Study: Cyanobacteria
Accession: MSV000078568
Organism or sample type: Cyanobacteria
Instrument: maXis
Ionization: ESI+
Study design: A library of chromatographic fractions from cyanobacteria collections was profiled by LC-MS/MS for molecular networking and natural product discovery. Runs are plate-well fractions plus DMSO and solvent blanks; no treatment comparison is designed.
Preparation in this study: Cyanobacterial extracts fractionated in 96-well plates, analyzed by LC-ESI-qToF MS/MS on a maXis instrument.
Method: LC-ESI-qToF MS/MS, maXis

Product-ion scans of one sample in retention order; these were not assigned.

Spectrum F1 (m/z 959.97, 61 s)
**> 50 %** 959.97
**≤ 5 %** 131.44 242.92 370.12 499.09 591.35 817.15 958.00

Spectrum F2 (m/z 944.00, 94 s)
**> 50 %** 943.99
**5–20 %** 791.74 872.03
**≤ 5 %** 349.21 371.44 624.70 725.67 795.16 806.82 813.65 817.39 823.57 874.44 943.82 944.12

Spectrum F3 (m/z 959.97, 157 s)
**> 50 %** 959.96
**5–20 %** 412.89 568.06 746.69 759.62 821.62
**≤ 5 %** 181.02 342.21 430.71 485.81 713.18 779.69 795.71 808.72 865.66 942.04

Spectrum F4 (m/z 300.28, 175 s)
**> 50 %** 300.28
**5–20 %** 222.44 235.16 240.99 257.24
**≤ 5 %** 117.09 140.15 205.93 229.16 235.02 236.17 239.18 239.23 240.94 244.71 245.05 254.16 261.20

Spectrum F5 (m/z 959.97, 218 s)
**> 50 %** 959.96
**5–20 %** 379.87 786.69
**≤ 5 %** 541.77 630.53 668.72 685.82 764.65 770.84 819.28 820.03 843.76 845.24 849.33 854.62 865.11 876.28 885.80

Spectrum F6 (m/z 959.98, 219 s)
**> 50 %** 959.96
**≤ 5 %** 544.53 649.75 676.77 688.72 713.18 718.01 722.64 745.30 757.33 759.87 808.80 848.72 853.11 870.81 874.70 882.63 923.61

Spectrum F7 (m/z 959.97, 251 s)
**> 50 %** 959.96
**5–20 %** 646.75
**≤ 5 %** 301.17 345.02 606.74 650.03 673.70 743.17 775.78 827.63 854.76 896.14 904.92 960.11

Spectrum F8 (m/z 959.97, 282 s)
**> 50 %** 959.97
**5–20 %** 849.18 858.19
**≤ 5 %** 238.86 401.08 564.64 684.75 712.71 765.73 779.29 785.17 824.66 842.67 843.65 859.61 864.16 867.65 870.59

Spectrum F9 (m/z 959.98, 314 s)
**> 50 %** 959.97
**≤ 5 %** 128.95 377.89 621.74 680.67 699.79 789.84 792.05 804.70 810.81 811.63 837.68 853.12 853.59 874.78 884.26 894.67 958.01

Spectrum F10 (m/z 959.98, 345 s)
**> 50 %** 959.97
**≤ 5 %** 463.85 480.87 688.72 741.24 743.12 783.65 785.16 798.63 856.63 866.85 871.84 874.78 876.98 881.19 885.71 888.63 908.81

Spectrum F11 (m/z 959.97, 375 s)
**> 50 %** 959.96
**≤ 5 %** 203.03 226.96 274.81 511.95 525.74 575.25 668.72 670.70 714.02 728.83 732.32 825.73 838.64 858.14 871.30 872.32 902.80

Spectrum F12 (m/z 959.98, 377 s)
**> 50 %** 959.97
**5–20 %** 590.90 675.72 783.71 786.80 814.62 849.13
**≤ 5 %** 226.96 698.75 704.24 785.14 849.22 862.74 871.13 876.79 879.61 881.86 882.66

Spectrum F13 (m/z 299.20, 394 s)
**> 50 %** 299.20
**5–20 %** 232.92
**≤ 5 %** 106.97 135.00 170.95 185.04 220.94 222.01 238.96 243.15 244.62 245.09 258.28 273.95 274.93 276.94 280.13 299.11

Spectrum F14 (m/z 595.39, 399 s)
**> 50 %** 595.38
**5–20 %** 158.96 171.06 199.05 201.07 315.20 365.17 418.76 423.75 487.99 509.28 521.30 539.76 548.22 551.36 557.04
**≤ 5 %** 248.21 510.23

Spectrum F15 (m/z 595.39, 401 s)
**> 50 %** 595.38
**5–20 %** 375.21 509.26 527.93
**≤ 5 %** 158.01 213.11 220.93 297.38 336.80 469.23 486.31 493.36 497.67 508.77 532.85 555.96 593.31 595.49

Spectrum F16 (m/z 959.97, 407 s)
**> 50 %** 959.97
**5–20 %** 450.84 553.76 640.69 642.27 718.76 762.75 824.14
**≤ 5 %** 424.88 639.89 685.21 750.72 776.30 789.14 858.28 862.68 881.74 904.62

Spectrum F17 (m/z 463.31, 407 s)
**> 50 %** 463.30
**5–20 %** 127.04 183.10 213.12 218.08 244.96 257.15 276.82 284.88 308.91 337.16 365.88 378.20 380.86 396.85 416.92 428.84 463.47

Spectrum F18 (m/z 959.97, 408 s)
**> 50 %** 959.97
**5–20 %** 151.11 574.75 655.79 704.26 797.32
**≤ 5 %** 226.96 248.78 419.17 578.75 726.68 760.84 835.67 850.71 865.71 868.64 884.65 926.68

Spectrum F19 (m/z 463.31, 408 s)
**> 50 %** 463.30
**5–20 %** 127.03 133.99 171.06 181.09 188.06 226.95 227.14 242.98 281.84 337.16 377.20 384.09 431.70 434.85 437.22 442.19 463.19

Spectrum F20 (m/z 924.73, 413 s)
**> 50 %** 922.01
**20–50 %** 923.01
**≤ 5 %** 922.13 922.60

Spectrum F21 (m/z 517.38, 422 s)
**> 50 %** 517.37
**5–20 %** 107.96 242.93 343.86 377.83 412.93 452.80 452.94 454.02 466.88 474.89 474.95 479.85 480.47 498.50 501.10 507.51 511.26

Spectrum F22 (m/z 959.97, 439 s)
**> 50 %** 959.97
**5–20 %** 693.69 783.63 827.13 827.52 867.29 881.20
**≤ 5 %** 229.09 263.12 350.88 538.87 631.78 640.90 831.64 840.66 846.10 847.78 909.50

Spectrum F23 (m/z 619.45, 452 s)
**> 50 %** 619.44
**5–20 %** 200.95 226.95 269.96 289.86 414.89 479.82 480.78 503.79 564.22 564.52 598.20 601.12 617.35
**≤ 5 %** 617.41 619.60

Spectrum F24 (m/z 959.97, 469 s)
**> 50 %** 959.97
**5–20 %** 226.94 690.82 847.40
**≤ 5 %** 158.96 174.02 203.04 496.31 682.78 719.67 749.36 792.67 845.62 869.64 895.18 898.15 900.17 914.64

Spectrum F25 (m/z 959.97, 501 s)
**> 50 %** 959.96
**5–20 %** 458.40 489.12 502.87 683.38 711.25 722.37 749.19 817.81 819.78 822.77 844.85 851.86 859.65 871.85 885.49 887.52 893.42

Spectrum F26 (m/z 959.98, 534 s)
**> 50 %** 959.96
**5–20 %** 158.99 221.18 226.96 298.95 392.23 408.31 447.90 482.19 533.77 605.29 614.37 716.06 832.74 863.77 889.22 896.67 958.41

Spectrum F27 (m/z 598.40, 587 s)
**> 50 %** 598.40
**5–20 %** 158.97 191.14 226.95 237.12 243.65 263.13 362.92 424.89 430.91 469.05 498.92 563.35 583.46 587.41 595.93 596.42 598.62

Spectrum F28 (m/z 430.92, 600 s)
**> 50 %** 226.95
**20–50 %** 144.98 158.96
**5–20 %** 98.10 133.96 138.98 153.06 184.89 227.00 252.88 277.10 287.17 295.96 297.18 334.27 363.93 431.27 431.32

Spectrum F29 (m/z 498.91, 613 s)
**> 50 %** 226.95
**20–50 %** 496.30 497.30
**5–20 %** 144.08 158.97 255.23 294.94 320.86 362.93 363.94 373.86 388.85 466.83 478.48 495.30 495.82 496.57 496.84

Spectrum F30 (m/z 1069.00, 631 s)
**> 50 %** 522.59 523.59
**5–20 %** 158.96 218.92 227.01 352.91 362.92 519.27 524.60 569.36 638.83 645.72 673.75 694.77 797.78 833.70 899.75 996.72
